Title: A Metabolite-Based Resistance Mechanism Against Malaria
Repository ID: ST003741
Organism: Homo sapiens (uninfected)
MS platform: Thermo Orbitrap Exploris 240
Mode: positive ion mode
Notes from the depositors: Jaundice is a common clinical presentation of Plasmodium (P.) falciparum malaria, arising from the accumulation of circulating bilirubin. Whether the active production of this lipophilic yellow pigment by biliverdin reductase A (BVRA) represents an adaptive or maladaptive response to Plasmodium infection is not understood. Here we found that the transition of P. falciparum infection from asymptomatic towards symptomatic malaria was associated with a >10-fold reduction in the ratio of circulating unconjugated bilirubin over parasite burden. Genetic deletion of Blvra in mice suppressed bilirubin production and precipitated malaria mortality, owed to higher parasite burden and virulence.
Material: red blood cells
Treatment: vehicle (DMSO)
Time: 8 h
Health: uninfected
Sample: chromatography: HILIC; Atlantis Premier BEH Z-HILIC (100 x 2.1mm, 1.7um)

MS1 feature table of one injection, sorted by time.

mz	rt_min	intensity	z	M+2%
802.6798	16.78	1.9e5	-	-
722.4774	16.78	1.9e5	-	-
849.4390	16.78	1.8e5	-	-
800.9998	16.78	1.3e5	-	-
801.2592	16.78	1.1e5	-	-
859.7655	16.78	1.1e5	-	-
721.3354	16.80	4.6e5	-	-
801.3653	16.80	1.6e5	-	-
846.8860	16.80	1.3e5	-	-
847.2722	16.80	1.1e5	-	-
843.9430	16.81	4.8e5	-	-
799.6319	16.81	3.5e5	-	-
722.4291	16.81	2.6e5	-	-
888.8799	16.81	2.4e5	-	-
837.9973	16.81	1.9e5	-	-
888.2329	16.81	1.9e5	-	-
842.0009	16.81	1.8e5	-	-
760.4003	16.81	1.8e5	-	-
849.0524	16.81	1.7e5	-	-
850.1086	16.81	1.7e5	3	-
857.8702	16.81	1.5e5	-	-
888.5845	16.81	1.4e5	-	-
756.3991	16.81	1.1e5	-	-
836.9410	16.81	9.1e4	-	-
889.7640	16.83	2.9e5	-	-
840.7772	16.83	2.6e5	-	-
757.6510	16.83	2.6e5	2	-
894.2308	16.83	2.1e5	-	-
799.7363	16.83	2.0e5	-	-
757.8009	16.83	1.1e5	-	-
760.4999	16.85	2.3e5	-	-
839.3861	16.85	2.2e5	3	-
779.9734	16.85	1.8e5	-	-
893.7630	16.85	1.5e5	-	-
756.2980	16.85	1.2e5	-	-
888.3502	16.86	2.3e5	1	-
170.1173	16.86	1.9e5	-	-
892.9392	16.86	1.9e5	-	-
794.5749	16.86	1.7e5	-	-
688.5471	16.86	1.5e5	-	-
887.2320	16.86	1.5e5	-	-
794.6309	16.86	1.5e5	-	-
188.1278	16.86	1.4e5	-	-
837.3843	16.86	1.2e5	-	-
287.0804	16.86	8.0e4	-	-
796.5264	16.88	2.1e5	-	-
839.6651	16.88	1.3e5	-	-
892.5856	16.89	1.7e5	-	-
846.9956	16.89	1.3e5	-	-
848.0520	16.89	1.3e5	-	-
897.9362	16.89	1.2e5	-	-
840.1650	16.91	2.5e5	-	-
760.3490	16.91	1.9e5	-	-
723.1446	16.91	1.7e5	-	-
887.8209	16.91	1.5e5	-	-
837.8857	16.91	1.4e5	-	-
795.4178	16.91	1.2e5	-	-
847.2165	16.91	1.2e5	-	-
796.5786	16.91	1.1e5	-	-
850.0523	16.91	1.1e5	-	-
886.4660	16.91	1.1e5	-	-
136.0616	16.91	8.2e4	-	-
893.9957	16.92	2.1e5	-	-
758.0509	16.92	1.6e5	-	-
887.3499	16.92	1.3e5	-	-
849.4958	16.92	1.1e5	-	-
759.9971	16.92	1.0e5	-	-
848.1087	16.92	1.0e5	-	-
723.2885	16.94	3.0e5	-	-
721.3833	16.94	2.8e5	-	-
843.3877	16.94	2.6e5	-	-
802.1537	16.94	1.4e5	-	-
893.8196	16.94	1.4e5	-	-
896.7025	16.94	1.2e5	-	-
839.7778	16.94	1.2e5	-	-
801.3114	16.94	9.0e4	-	-
889.8806	16.95	3.3e5	-	-
794.7879	16.95	2.2e5	-	-
885.5778	16.95	1.9e5	-	-
846.7207	16.95	1.7e5	-	-
839.1104	16.95	1.7e5	-	-
794.1025	16.95	1.4e5	-	-
838.2742	16.95	1.3e5	-	-
795.5255	16.95	9.5e4	-	-
796.1585	16.97	2.8e5	-	-
838.2207	16.97	2.0e5	-	-
887.9384	16.97	1.6e5	-	-
888.2916	16.97	1.5e5	-	-
896.8768	16.97	1.4e5	-	-
847.1075	16.97	1.2e5	-	-
889.9400	16.98	2.5e5	-	-
896.5836	16.98	1.7e5	-	-
792.7340	16.98	1.4e5	-	-
794.8931	16.98	1.4e5	-	-
798.7901	16.98	1.4e5	-	-
843.1102	16.98	8.3e4	-	-
840.9443	17.00	3.6e5	-	-
758.6012	17.00	2.4e5	-	-
838.3866	17.00	1.4e5	-	-
890.1163	17.00	1.1e5	-	-
887.4102	17.00	1.0e5	-	-
722.5720	17.00	9.0e4	-	-
760.6498	17.00	9.0e4	-	-
352.2453	17.00	7.3e4	-	-
721.4784	17.01	3.0e5	-	-
799.8395	17.01	2.4e5	-	-
760.1982	17.01	1.8e5	-	-
894.4087	17.01	1.8e5	-	-
794.6851	17.01	1.1e5	-	-
889.7042	17.03	2.8e5	-	-
894.0543	17.03	2.0e5	-	-
892.8804	17.03	2.0e5	-	-
721.0492	17.03	1.6e5	-	-
839.2225	17.03	1.6e5	-	-
795.9986	17.03	1.6e5	-	-
190.1257	17.03	6.8e4	-	-
64.0156	17.05	2.5e5	-	-
797.6842	17.05	2.2e5	-	-
846.9410	17.05	2.1e5	-	-
794.9463	17.05	2.1e5	-	-
721.0971	17.05	2.0e5	-	-
794.8407	17.05	1.8e5	-	-
797.9485	17.05	1.8e5	-	-
805.6889	17.05	1.7e5	-	-
795.5795	17.05	1.5e5	-	-
688.6386	17.05	1.2e5	-	-
793.9464	17.05	1.2e5	-	-
805.4232	17.05	9.9e4	-	-
794.5785	17.05	9.1e4	-	-
890.4115	17.06	4.0e5	1	-
844.2736	17.06	2.7e5	-	-
888.4088	17.06	2.3e5	-	-
847.9961	17.06	1.9e5	-	-
794.2091	17.06	1.9e5	-	-
894.7613	17.06	1.8e5	-	-
840.8320	17.08	2.4e5	-	-
893.9367	17.08	2.0e5	-	-
842.9987	17.08	1.9e5	-	-
885.4081	17.08	1.8e5	-	-
891.4687	17.08	1.7e5	-	-
797.8420	17.08	1.7e5	-	-
885.6322	17.08	1.6e5	-	-
192.9760	17.08	1.3e5	-	-
723.4312	17.08	1.2e5	-	-
887.0552	17.08	8.7e4	-	-
892.9975	17.09	2.8e5	-	-
839.4431	17.09	2.3e5	-	-
893.7597	17.09	1.8e5	-	-
846.9961	17.09	1.5e5	-	-
144.9566	17.09	1.2e5	-	-
795.0004	17.09	1.2e5	-	-
896.4082	17.09	1.2e5	-	-
128.0705	17.09	9.6e4	-	-
794.7359	17.11	2.5e5	1	-
840.6659	17.11	2.5e5	-	-
838.9977	17.11	2.1e5	2	-
893.8784	17.11	2.1e5	-	-
838.7763	17.11	2.1e5	-	-
893.6452	17.11	1.8e5	-	-
896.6429	17.11	1.8e5	-	-
799.7900	17.11	1.6e5	-	-
723.5268	17.11	1.5e5	-	-
837.8318	17.11	1.3e5	-	-
88.5621	17.11	1.0e5	-	-
893.1177	17.12	3.7e5	-	-
721.1443	17.12	3.3e5	-	-
796.0526	17.12	2.9e5	-	-
797.5804	17.12	2.7e5	-	-
844.8863	17.12	2.6e5	-	-
723.3833	17.12	2.4e5	-	-
889.5856	17.12	2.3e5	-	-
846.7746	17.12	2.3e5	-	-
756.4997	17.12	2.2e5	-	-
891.5862	17.12	1.8e5	-	-
846.7191	17.12	1.8e5	-	-
839.7208	17.12	1.7e5	3	-
885.4633	17.12	1.7e5	-	-
802.3656	17.12	1.6e5	-	-
795.5266	17.12	1.6e5	-	-
795.0516	17.12	1.4e5	-	-
896.5244	17.12	1.4e5	-	-
836.4389	17.12	1.3e5	-	-
836.9968	17.12	1.2e5	-	-
838.1075	17.14	2.4e5	-	-
832.2719	17.14	1.9e5	-	-
93.4883	17.14	1.2e5	-	-
847.0537	17.14	1.1e5	-	-
885.7421	17.14	1.0e5	-	-
844.1638	17.15	2.4e5	1	-
889.9983	17.15	2.2e5	-	-
892.5293	17.15	1.6e5	-	-
846.6643	17.15	1.5e5	-	-
795.4743	17.15	1.4e5	-	-
840.7786	17.15	1.2e5	-	-
801.8432	17.15	1.0e5	-	-
837.2165	17.15	1.0e5	-	-
759.6520	17.17	3.9e5	-	-
888.1144	17.17	2.2e5	-	-
891.7056	17.17	2.2e5	-	-
844.2184	17.17	1.9e5	-	-
801.2618	17.17	1.9e5	-	-
723.4797	17.17	1.7e5	-	-
759.1003	17.17	1.7e5	-	-
888.9989	17.17	1.7e5	-	-
795.5798	17.17	1.5e5	-	-
801.9436	17.17	1.1e5	-	-
887.7015	17.17	1.1e5	-	-
268.1038	17.17	9.8e4	-	-
759.2016	17.18	3.5e5	-	-
844.1107	17.18	2.0e5	-	-
796.4735	17.18	2.0e5	-	-
802.2605	17.18	1.9e5	-	-
799.8920	17.18	1.9e5	-	-
887.2914	17.18	1.8e5	-	-
888.9388	17.18	1.8e5	-	-
760.3980	17.18	1.6e5	-	-
760.4485	17.18	1.5e5	-	-
840.8886	17.18	1.5e5	-	-
756.4509	17.18	1.4e5	-	-
756.7016	17.18	1.4e5	-	-
794.1020	17.18	1.3e5	-	-
802.5231	17.18	1.2e5	-	-
896.7019	17.18	9.9e4	-	-
803.3663	17.18	8.9e4	-	-
759.3519	17.20	5.1e5	-	-
844.4961	17.20	3.6e5	-	-
838.6654	17.20	3.1e5	-	-
894.1133	17.20	2.8e5	-	-
794.7896	17.20	2.6e5	-	-
798.6850	17.20	2.3e5	-	-
798.9464	17.20	1.7e5	-	-
714.8091	17.20	1.7e5	-	-
805.7402	17.20	1.5e5	-	-
887.9394	17.20	1.5e5	-	-
858.3371	17.20	1.4e5	-	-
843.2201	17.20	1.3e5	-	-
149.9526	17.20	1.2e5	-	-
765.5523	17.20	1.2e5	-	-
151.0962	17.20	1.1e5	-	-
837.1651	17.20	8.2e4	-	-
759.5520	17.21	4.0e5	-	-
843.3319	17.21	3.8e5	-	-
893.2944	17.21	3.7e5	-	-
844.0550	17.21	3.2e5	3	-
757.0013	17.21	3.1e5	-	-
843.1633	17.21	2.5e5	-	-
797.8947	17.21	2.2e5	-	-
800.2083	17.21	2.2e5	-	-
714.6421	17.21	2.0e5	-	-
838.5533	17.21	1.8e5	2	-
839.2203	17.21	1.8e5	3	-
842.0547	17.21	1.8e5	-	-
688.5021	17.21	1.6e5	-	-
844.9956	17.21	1.4e5	-	-
721.5262	17.21	1.4e5	-	-
850.5582	17.21	1.4e5	-	-
838.2749	17.21	1.2e5	3	-
88.5680	17.21	1.1e5	-	-
889.4685	17.21	1.1e5	-	-
838.3866	17.21	1.1e5	-	-
93.4945	17.21	1.0e5	-	-
88.5738	17.21	1.0e5	-	-
88.5563	17.21	9.9e4	-	-
88.5797	17.21	8.5e4	-	-
792.9460	17.21	8.1e4	-	-
841.7790	17.23	4.7e5	-	-
840.7221	17.23	3.2e5	-	-
758.4003	17.23	2.2e5	-	-
839.3325	17.23	2.1e5	3	-
890.0576	17.23	2.0e5	-	-
843.2758	17.23	1.8e5	-	-
839.8331	17.23	1.6e5	-	-
756.5495	17.23	1.4e5	-	-
892.7625	17.23	1.4e5	-	-
848.3277	17.23	1.4e5	-	-
779.2437	17.23	1.3e5	-	-
848.1071	17.23	1.3e5	-	-
93.4698	17.23	1.2e5	-	-
813.2680	17.23	1.1e5	-	-
755.0501	17.23	1.0e5	-	-
194.9748	17.23	9.4e4	-	-
114.0911	17.23	6.6e4	-	-
799.0523	17.24	2.9e5	-	-
796.7373	17.24	2.9e5	-	-
796.4214	17.24	2.9e5	-	-
800.1022	17.24	2.7e5	-	-
845.8298	17.24	2.1e5	-	-
805.5294	17.24	1.8e5	-	-
840.1092	17.24	1.8e5	-	-
846.8857	17.24	1.7e5	-	-
893.5290	17.24	1.7e5	-	-
885.8558	17.24	1.6e5	-	-
795.3147	17.24	1.5e5	-	-
892.7047	17.24	1.5e5	-	-
794.4211	17.24	1.5e5	-	-
714.8927	17.24	1.5e5	-	-
723.5747	17.24	1.3e5	-	-
842.9994	17.24	1.3e5	-	-
93.4760	17.24	1.2e5	-	-
839.9423	17.24	9.1e4	-	-
779.4271	17.26	4.1e5	-	-
893.8202	17.26	2.3e5	-	-
894.2901	17.26	2.2e5	-	-
896.8185	17.26	2.0e5	-	-
838.2190	17.26	1.7e5	-	-
800.5252	17.26	1.6e5	-	-
887.9981	17.26	1.6e5	-	-
798.7893	17.26	1.6e5	-	-
838.3322	17.26	1.6e5	-	-
723.0971	17.26	1.4e5	-	-
843.1107	17.26	1.4e5	-	-
759.9022	17.26	1.4e5	-	-
896.2920	17.26	1.4e5	-	-
887.5854	17.26	1.3e5	-	-
795.1038	17.26	1.1e5	-	-
757.7015	17.26	1.1e5	-	-
352.2455	17.26	7.7e4	-	-
891.2362	17.28	3.3e5	-	-
890.3519	17.28	2.3e5	1	-
844.7190	17.28	2.0e5	-	-
888.0558	17.28	2.0e5	1	-
888.2336	17.28	2.0e5	-	-
894.3487	17.28	2.0e5	-	-
847.1086	17.28	1.9e5	-	-
796.6845	17.28	1.9e5	-	-
891.4117	17.28	1.8e5	-	-
797.6322	17.28	1.8e5	-	-
887.3505	17.28	1.7e5	-	-
756.5000	17.28	1.5e5	-	-
723.0493	17.28	1.5e5	-	-
760.0482	17.28	1.4e5	2	-
93.4822	17.28	1.4e5	-	-
837.2193	17.28	1.3e5	-	-
756.6516	17.28	1.3e5	-	-
837.0552	17.28	1.0e5	-	-
210.1097	17.28	1.0e5	-	-
93.4636	17.28	9.1e4	-	-
79.0211	17.28	7.6e4	-	-
838.1633	17.29	3.3e5	-	-
844.3299	17.29	2.9e5	-	-
837.2741	17.29	2.0e5	-	-
723.1924	17.29	1.9e5	-	-
839.6099	17.29	1.9e5	-	-
843.0551	17.29	1.7e5	-	-
850.3926	17.29	1.7e5	-	-
714.7255	17.29	1.7e5	-	-
756.9498	17.29	1.6e5	-	-
857.8698	17.29	1.6e5	-	-
793.8926	17.29	1.5e5	-	-
892.8801	17.29	1.5e5	-	-
798.5796	17.29	1.5e5	-	-
837.4408	17.29	1.4e5	1	-
848.2729	17.29	1.4e5	-	-
225.1265	17.29	1.3e5	-	-
723.1442	17.29	1.2e5	-	-
759.8029	17.29	9.8e4	-	-
800.2611	17.31	2.9e5	-	-
844.4407	17.31	2.8e5	-	-
190.9791	17.31	2.2e5	-	-
795.9983	17.31	1.7e5	-	-
797.6839	17.31	1.7e5	-	-
799.7882	17.31	1.5e5	-	-
795.1578	17.31	1.4e5	-	-
801.3663	17.31	1.2e5	-	-
886.3529	17.31	1.1e5	-	-
894.8189	17.31	1.1e5	-	-
889.6463	17.32	2.2e5	-	-
797.7894	17.32	2.0e5	-	-
838.0537	17.32	2.0e5	-	-
845.1095	17.32	1.8e5	-	-
798.8935	17.32	1.4e5	-	-
850.1684	17.32	1.3e5	-	-
756.6013	17.32	1.0e5	-	-
896.7017	17.32	9.7e4	-	-
885.5793	17.32	8.2e4	-	-
893.1760	17.34	4.6e5	-	-
890.1177	17.34	2.0e5	-	-
891.5283	17.34	1.9e5	-	-
845.0526	17.34	1.8e5	-	-
846.8304	17.34	1.7e5	-	-
894.4076	17.34	1.7e5	-	-
894.6444	17.34	1.5e5	1	-
890.1759	17.34	1.4e5	-	-
885.6326	17.34	1.2e5	-	-
805.7934	17.34	1.1e5	-	-
760.1973	17.34	1.1e5	-	-
850.4453	17.34	9.8e4	-	-
846.1641	17.34	9.3e4	2	-
797.9478	17.35	2.0e5	-	-
839.4981	17.35	1.9e5	-	-
847.9976	17.35	1.3e5	-	-
857.0680	17.35	1.3e5	-	-
805.6882	17.35	1.2e5	-	-
892.1747	17.35	1.2e5	-	-
896.4688	17.35	1.2e5	-	-
762.2987	17.35	1.1e5	-	-
845.4962	17.35	1.1e5	-	-
893.7021	17.35	9.9e4	-	-
894.7614	17.35	9.5e4	-	-
802.1033	17.35	9.4e4	-	-
